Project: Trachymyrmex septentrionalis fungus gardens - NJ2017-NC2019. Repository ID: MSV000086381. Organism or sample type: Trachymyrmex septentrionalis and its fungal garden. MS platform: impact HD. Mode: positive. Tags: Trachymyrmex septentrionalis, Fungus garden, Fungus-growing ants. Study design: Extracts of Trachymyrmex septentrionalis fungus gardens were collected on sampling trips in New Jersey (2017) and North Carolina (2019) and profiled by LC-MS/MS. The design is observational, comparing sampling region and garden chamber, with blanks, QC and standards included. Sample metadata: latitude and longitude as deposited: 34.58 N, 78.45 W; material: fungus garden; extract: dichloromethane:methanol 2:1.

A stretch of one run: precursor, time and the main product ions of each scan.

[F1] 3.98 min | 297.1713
	145.075  100
	155.059  68
	195.096  60
	209.111  33
	237.144  32
	297.172  28
	236.137  26
	282.148  22
	183.094  20
	181.077  20
	196.102  20
	131.057  19
	251.163  18
	146.077  17
	107.052  16
	211.128  16
	143.061  15
	221.112  14
	129.039  11
	133.075  11
	151.085  11
	253.141  11
	169.076  10
	119.054  10
	182.087  10
	130.047  9
	167.057  9
	128.030  8

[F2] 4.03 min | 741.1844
	147.017  100
	287.040  13
	148.020  11
	119.019  4

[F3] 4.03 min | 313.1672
	187.053  100
	213.072  25
	159.054  13
	199.055  12
	171.056  12
	145.037  7
	131.058  6
	157.040  6
	188.054  6
	211.091  5
	269.175  5
	225.112  5
	251.127  5
	185.071  5
	143.058  5
	159.092  5
	203.087  4
	214.077  4
	105.037  4
	313.164  4
	269.138  3
	209.112  3
	197.073  3
	226.123  3
	147.052  3
	195.097  3
	227.125  3
	185.108  3

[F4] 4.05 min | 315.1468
	187.053  100
	213.071  20
	199.054  16
	188.057  12
	171.057  9
	157.040  9
	227.124  6
	315.147  5
	159.055  5
	173.036  4
	145.038  4
	269.138  4
	214.074  3
	209.112  3
	200.058  3
	203.086  3
	117.038  2
	201.070  2
	197.074  2
	226.116  2

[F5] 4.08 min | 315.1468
	187.053  100
	213.071  21
	199.055  14
	188.056  11
	171.056  9
	157.039  9
	149.070  8
	227.125  5
	269.138  5
	145.037  4
	315.148  4
	159.055  4
	173.035  4
	197.113  3
	253.179  3
	209.112  3
	214.075  3
	169.076  3
	175.088  2
	163.088  2
	147.090  2
	271.192  2

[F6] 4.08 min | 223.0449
	208.992  100
	207.012  79
	190.979  53
	191.979  20
	209.993  19
	150.998  10
	91.022  10
	208.012  10
	169.011  7
	194.975  6
	164.963  5
	73.008  5
	193.981  5
	188.996  4

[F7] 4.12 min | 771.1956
	177.031  100
	147.017  41
	287.039  27
	145.002  15
	178.036  12
	317.054  7
	184.050  6
	148.021  5
	769.383  3
	288.044  3
	291.075  3
	301.058  2

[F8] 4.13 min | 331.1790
	203.086  100
	331.180  77
	133.072  41
	187.089  37
	147.054  34
	243.120  21
	163.051  20
	251.162  19
	131.056  18
	225.110  18
	229.103  17
	195.096  17
	161.071  17
	227.124  16
	204.087  15
	143.058  15
	171.092  15
	213.109  14
	157.074  14
	199.127  14
	145.038  14
	267.158  14
	287.186  13
	209.111  13
	187.053  13
	105.037  13
	241.178  12
	285.171  12

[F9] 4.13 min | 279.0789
	201.026  100
	279.079  95
	219.037  74
	202.028  10
	173.027  9
	220.039  7
	171.012  3
	154.051  2
	121.071  2

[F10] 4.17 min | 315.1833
	147.054  100
	149.070  32
	133.073  17
	163.088  16
	197.110  13
	107.053  12
	271.192  12
	161.073  10
	145.075  9
	187.091  9
	155.060  9
	143.058  9
	269.176  8
	159.093  8
	253.180  7
	183.092  7
	157.076  7
	81.032  6
	109.069  6
	91.019  6
	148.059  6
	105.037  6
	211.130  6
	169.080  6
	119.020  6
	253.139  6
	131.056  5
	95.052  5

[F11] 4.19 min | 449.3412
	349.301  100
	121.070  87
	133.073  79
	95.052  72
	135.088  70
	147.017  61
	109.070  49
	107.053  49
	67.015  48
	175.126  45
	123.088  41
	331.285  41
	161.106  39
	119.056  37
	147.093  37
	105.037  36
	173.111  35
	127.081  35
	199.127  30
	201.141  29
	447.255  29
	131.056  27
	163.121  27
	111.053  27
	213.143  25
	197.109  25
	271.194  25
	93.035  24

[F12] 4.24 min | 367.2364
	367.237  100
	365.184  13
	119.055  11
	107.055  7
	109.071  7
	121.068  6
	105.036  6
	93.036  6
	161.108  5
	307.138  5
	207.080  5
	137.068  5
	277.200  5
	131.057  5
	213.106  4
	249.057  4
	269.171  4
	149.105  4

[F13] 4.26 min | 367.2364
	367.235  100
	137.067  11
	105.036  9
	81.035  7
	145.074  7
	365.191  7
	151.088  7
	109.069  7
	195.077  6
	119.055  5
	91.021  5
	271.186  5
	93.035  5
	107.053  4
	187.128  4
	149.071  4
	108.056  4
	157.074  4
	349.227  4
	121.071  4
	213.139  4
	123.048  4
	233.102  4
	207.083  4
	147.057  4
	175.088  4
	212.080  4

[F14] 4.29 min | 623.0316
	623.032  100
	540.004  92
	477.986  37
	558.015  27
	475.989  23
	393.963  21
	455.982  18
	413.972  14
	331.944  12
	415.966  11
	541.006  10
	351.950  10
	289.930  7
	457.979  7
	287.933  5
	290.914  4
	353.947  4
	373.955  4
	478.983  4
	311.937  4
	291.926  4
	125.962  4

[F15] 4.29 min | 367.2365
	367.235  100
	253.176  20
	365.220  18
	123.049  10
	133.073  10
	271.191  8
	143.059  7
	107.053  7
	341.156  6
	171.096  6
	187.128  6
	155.060  6
	365.188  6
	147.054  6
	227.122  6
	199.129  5
	105.037  5
	197.107  5
	195.090  5
	243.194  5
	187.090  5
	184.069  5
	269.178  5
	175.122  4
	159.090  4
	291.134  4
	123.087  4
	119.054  4

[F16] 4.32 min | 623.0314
	623.031  100
	540.003  89
	477.984  37
	558.015  29
	475.990  23
	393.963  20
	455.982  18
	331.943  14
	413.970  13
	415.965  12
	541.007  9
	351.950  9
	457.979  6
	289.930  6
	290.914  5
	287.933  5
	395.960  5
	333.938  5
	291.924  4
	559.019  4
	373.955  4
	353.944  4
	329.947  4
	478.985  4

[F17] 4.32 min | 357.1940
	357.194  100
	344.039  17
	253.179  16
	328.047  13
	329.018  7
	155.058  7
	197.110  5
	254.184  5
	159.093  4
	301.026  4
	211.127  4
	133.073  4
	313.020  4
	107.054  3
	343.033  3
	355.178  3
	326.029  3
	131.055  3
	173.110  3
	157.073  3
	330.024  3
	121.072  2
	161.071  2
	299.186  2
	95.051  2
	315.038  2
	147.091  2
	193.095  2

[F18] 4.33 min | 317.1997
	149.069  100
	271.192  16
	317.198  15
	131.056  13
	121.070  12
	201.143  12
	147.053  11
	163.087  11
	197.112  11
	189.105  10
	150.074  10
	175.088  9
	253.178  9
	119.055  8
	211.128  8
	155.060  8
	171.093  8
	93.035  7
	159.091  7
	133.073  7
	215.124  7
	201.107  7
	145.074  6
	107.053  6
	123.085  6
	125.066  6
	195.080  5
	109.069  5

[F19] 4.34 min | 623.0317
	623.032  100
	540.004  85
	477.985  37
	558.015  31
	393.964  20
	475.990  20
	455.982  18
	413.971  13
	415.964  12
	331.941  10
	541.008  8
	351.951  7
	289.931  6
	457.979  5
	287.933  5
	269.923  5
	353.946  5
	395.958  4
	291.924  4

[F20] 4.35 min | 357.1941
	357.194  100
	253.178  18
	328.046  12
	344.039  11
	211.128  10
	329.017  9
	313.023  8
	159.092  7
	299.045  7
	355.175  6
	155.060  6
	133.072  4
	156.064  4
	105.038  4
	197.113  4
	121.070  4
	330.026  4
	187.127  4
	343.034  3
	169.075  3
	345.041  3
	301.023  3
	109.068  3
	173.108  3
	257.029  3
	135.087  3
	141.043  2
	254.179  2

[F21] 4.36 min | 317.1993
	149.069  100
	163.087  15
	147.054  12
	197.110  12
	121.070  12
	147.091  12
	105.037  12
	271.191  11
	131.056  11
	133.072  10
	253.179  10
	119.054  10
	195.081  10
	145.076  10
	189.105  10
	150.074  9
	201.143  9
	93.034  8
	171.093  8
	109.071  8
	211.127  7
	169.079  6
	175.088  6
	135.089  5
	157.074  5
	107.054  5
	201.108  5
	155.061  5

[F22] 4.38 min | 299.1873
	145.074  100
	299.187  34
	146.078  10
	197.112  8
	169.077  8
	131.057  8
	284.163  8
	147.089  4
	171.093  4
	157.076  4
	130.049  3
	159.091  3
	185.110  3
	183.093  3
	119.055  3
	143.058  3
	121.070  3
	211.127  3
	253.178  3
	105.038  2
	195.095  2
	95.051  2

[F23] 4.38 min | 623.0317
	623.032  100
	540.004  81
	477.985  29
	558.015  26
	475.990  19
	455.982  16
	393.963  16
	413.971  12
	415.967  10
	541.008  10
	331.942  8
	351.949  6
	289.929  5
	457.980  5
	353.944  4
	290.915  4

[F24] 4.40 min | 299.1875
	145.074  100
	299.188  33
	146.078  11
	131.056  9
	169.078  8
	197.111  8
	284.164  7
	147.090  6
	130.049  4
	185.110  4
	171.093  3
	183.095  3
	119.055  3
	105.038  3
	211.128  3
	253.179  3
	159.093  3
	129.040  3
	143.059  2
	155.060  2
	121.071  2
	133.072  2
	238.154  2

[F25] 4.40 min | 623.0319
	623.031  100
	540.004  88
	477.985  31
	558.014  28
	475.989  19
	393.963  19
	455.981  15
	415.966  13
	413.970  12
	331.943  11
	541.007  9
	351.951  8
	289.929  6
	457.979  5
	333.940  4
	287.934  4

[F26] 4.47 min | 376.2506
	376.251  100
	302.173  36
	292.189  32
	293.174  17
	209.109  17
	275.161  12
	218.110  8
	303.177  6
	208.125  5
	358.239  3
	219.094  3
	294.178  3
	276.163  2
	210.108  2
	210.095  2
	125.041  2
	126.026  2
	191.094  1
	274.177  1
	343.217  1
	359.239  1

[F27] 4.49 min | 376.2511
	376.252  100
	302.172  40
	292.188  21
	209.106  17
	303.176  15
	275.159  12
	293.176  11
	218.111  10
	208.124  6
	125.042  6
	219.094  5
	109.066  4
	93.036  3
	105.036  3
	191.094  3

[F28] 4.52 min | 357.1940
	357.194  100
	95.050  12
	119.055  6
	147.092  6
	355.179  6
	163.087  6
	133.072  5
	339.173  5
	93.037  5
	225.064  5

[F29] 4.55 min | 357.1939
	357.194  100
	355.175  12
	105.037  6
	81.033  6
	133.036  6
	293.193  5
	95.051  5
	109.070  5
	211.126  5
	131.056  5
	93.038  4
	135.052  4
	117.042  4
	137.032  4
	339.182  4

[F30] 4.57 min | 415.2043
	119.055  100
	135.052  16
	120.058  14
	107.053  9
	133.038  5
	159.091  3
	136.056  3
	91.021  3
	129.024  2

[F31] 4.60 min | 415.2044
	119.055  100
	135.052  14
	107.052  12
	120.058  7
	133.038  4
	117.038  3
	91.019  3
	121.072  3
	105.037  2
	159.093  2
	135.087  2
	413.251  2
	129.027  2
	133.072  2
	103.021  2

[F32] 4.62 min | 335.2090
	335.209  100
	173.109  97
	271.189  72
	197.112  35
	185.111  34
	199.127  34
	171.093  33
	175.123  32
	133.073  30
	243.194  30
	145.074  30
	187.126  27
	109.069  27
	201.140  25
	253.179  25
	131.056  24
	147.090  23
	121.071  23
	161.109  21
	159.091  20
	105.037  18
	135.089  18
	157.077  18
	163.087  17
	123.088  16
	143.059  15
	289.204  15
	93.035  15

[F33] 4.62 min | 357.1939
	357.194  100
	105.036  5
	95.051  5
	121.070  5
	131.058  4
	93.036  3
	189.069  3
	169.075  3
	211.129  3
	125.027  3
	145.075  3
	155.062  2
	155.079  2
	175.085  2
	135.087  2
	109.069  2

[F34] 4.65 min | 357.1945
	357.194  100
	355.175  6
	147.091  4
	131.056  4
	146.075  3
	107.054  3
	133.036  3
	339.184  3
	143.061  3
	163.014  2
	211.129  2

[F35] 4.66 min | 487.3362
	485.319  100
	484.318  41
	487.335  31
	133.072  26
	187.126  25
	147.090  21
	467.309  21
	121.071  19
	109.069  15
	173.109  15
	161.106  13
	175.124  12
	95.052  12
	201.144  12
	105.038  11
	201.107  11
	149.104  11
	161.070  11
	145.074  10
	233.134  10
	203.155  10
	159.091  10
	469.327  10
	123.089  9
	191.119  9
	151.085  9
	107.053  9
	199.129  9

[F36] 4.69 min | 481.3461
	481.345  100
	448.316  6
	479.296  3
	109.068  2
	478.316  2
	105.037  2
	145.075  2
	163.087  2
	95.052  2
	439.314  2
	146.075  1
	253.141  1
	147.091  1
	133.072  1
	213.104  1
	229.106  1
	257.135  1
	187.125  1
	173.109  1
	435.283  1
	237.099  1
	449.320  1
	478.360  1
	189.065  1
	151.084  1
	201.147  1
	157.076  1
	394.187  1

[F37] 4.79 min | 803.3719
	803.371  100
	703.317  24
	603.262  8
	704.319  8
	604.268  2
	641.317  2
	503.211  2
	705.320  2
	437.187  1
	481.345  1
	642.320  1
	541.258  1
	317.201  1
	339.183  1
	184.051  1
	333.196  1
	706.318  1
	403.151  1

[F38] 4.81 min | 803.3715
	803.371  100
	703.316  23
	704.321  8
	603.260  7
	705.323  3
	641.312  2
	604.268  2
	437.186  2
	184.051  1
	321.169  1
	642.322  1
	317.197  1
	403.151  1
	195.079  1
	503.206  1
	504.217  1
	541.268  1
	251.113  1
	381.253  1
	191.159  1
	477.283  1
	479.279  1
	497.295  1
	351.200  1
	643.313  1
	318.201  1
	211.112  1
	487.262  1

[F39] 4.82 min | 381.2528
	381.252  100
	340.186  10
	339.185  9
	321.172  9
	379.233  8
	185.110  7
	109.070  6
	123.088  5
	322.177  5
	171.092  5
	191.121  4
	121.073  4
	133.072  4
	175.123  4

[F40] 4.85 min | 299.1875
	213.107  100
	253.179  52
	155.059  48
	183.057  45
	211.128  27
	171.056  27
	197.111  19
	133.072  19
	159.091  15
	226.117  14
	131.056  14
	211.089  14
	209.112  13
	169.076  13
	173.108  11
	254.183  11
	185.111  11
	183.095  10
	117.040  10
	210.118  9
	284.165  9
	95.050  9
	145.075  8
	157.076  7
	181.080  7
	214.113  7
	171.096  7
	247.068  6

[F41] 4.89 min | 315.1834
	187.090  100
	213.108  17
	199.091  15
	171.056  14
	188.093  12
	315.184  12
	147.054  9
	145.038  8
	227.124  8
	157.039  7
	209.112  6
	131.056  6
	269.174  5
	173.072  5
	129.041  4
	117.039  3
	171.093  2
	251.162  2
	200.095  2
	172.062  2
	143.058  2

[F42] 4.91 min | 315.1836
	187.090  100
	213.107  17
	199.091  15
	171.056  14
	315.183  12
	188.094  12
	147.054  9
	227.125  9
	145.038  8
	157.040  7
	209.113  7
	131.057  5
	173.072  4
	129.041  4
	269.175  4
	214.111  3
	117.038  3
	200.095  3
	147.091  3
	171.093  3
	159.091  2
	172.062  2
	251.163  2

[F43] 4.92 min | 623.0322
	623.032  100
	540.004  95
	477.986  34
	558.015  26
	475.990  19
	393.962  18
	455.982  16
	415.966  13
	413.969  13
	541.006  10
	331.942  9
	351.950  8
	289.930  5
	457.978  4
	395.959  4
	329.947  4
	353.944  4

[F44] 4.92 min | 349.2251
	349.223  100
	347.208  24
	187.088  12
	159.091  11
	199.093  7
	107.053  6
	133.071  6
	345.167  5

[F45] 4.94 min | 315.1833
	187.090  100
	171.057  18
	213.108  17
	199.091  16
	188.094  12
	147.053  11
	131.057  8
	315.184  8
	145.038  8
	271.191  8
	209.113  6
	157.039  6
	149.070  5
	173.072  5
	145.075  4
	227.125  4
	159.091  4
	253.179  4
	129.042  4
	269.176  4
	143.058  4
	109.069  4
	171.094  3
	117.039  3
	121.071  3
	147.090  3
	133.073  3
	226.116  3

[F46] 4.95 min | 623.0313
	623.032  100
	540.004  91
	477.984  32
	558.015  28
	475.989  20
	393.963  18
	455.984  13
	413.970  12
	415.965  11
	541.006  11
	331.943  9
	351.949  7
	457.978  5
	353.947  4
	291.926  4
	269.923  4
	289.929  4
	478.985  4
	125.962  4
	373.956  4
	395.958  4

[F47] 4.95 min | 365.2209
	221.096  100
	365.219  16
	222.100  14
	236.120  11
	163.083  10
	195.079  10
	219.117  9
	235.106  7
	179.083  7
	205.095  6
	363.206  6
	223.114  6
	95.051  5
	145.076  5
	291.141  5
	331.212  5
	175.087  5
	95.984  4
	133.073  4
	216.946  4
	157.073  4
	109.068  4
	265.122  4
	305.154  4

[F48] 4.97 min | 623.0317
	623.032  100
	540.004  93
	477.985  35
	558.015  29
	393.962  21
	475.988  20
	455.982  19
	413.969  14
	415.966  12
	331.944  10
	541.006  10
	351.950  8
	289.930  6
	457.978  6
	353.946  5
	269.921  5
	290.914  4
	333.939  4
	287.935  4
	291.923  4
	329.945  4
	373.956  4
	478.978  4
	559.016  4
	395.960  4

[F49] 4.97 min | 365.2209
	221.097  100
	195.076  33
	163.086  13
	222.097  11
	193.061  9
	107.052  7
	236.122  7
	365.221  7
	277.129  7
	110.973  6
	135.054  6
	152.054  6
	119.055  5
	275.178  5
	197.112  5
	221.047  5
	140.080  5
	161.107  5
	145.072  5
	207.110  5
	86.061  4
	95.015  4
	161.072  4

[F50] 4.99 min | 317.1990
	149.070  100
	271.191  37
	109.070  29
	317.198  26
	253.178  23
	133.072  19
	187.090  16
	121.071  15
	150.073  15
	269.175  13
	163.087  12
	147.053  11
	145.073  11
	215.120  11
	107.053  10
	173.072  10
	199.089  10
	197.111  9
	213.109  9
	171.056  8
	93.035  8
	189.106  8
	131.055  7
	147.091  7
	133.037  7
	107.017  7
	229.139  6
	105.037  6

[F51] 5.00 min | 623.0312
	623.032  100
	540.004  91
	477.985  37
	558.015  29
	475.989  21
	393.963  19
	455.982  18
	413.970  14
	415.966  13
	331.942  11
	541.008  9
	351.950  9
	289.930  7
	287.932  6
	457.980  5
	269.921  5
	373.956  4
	290.914  4
	478.986  4
	353.947  4
	125.962  4
	395.960  4
	329.948  4
	291.925  4
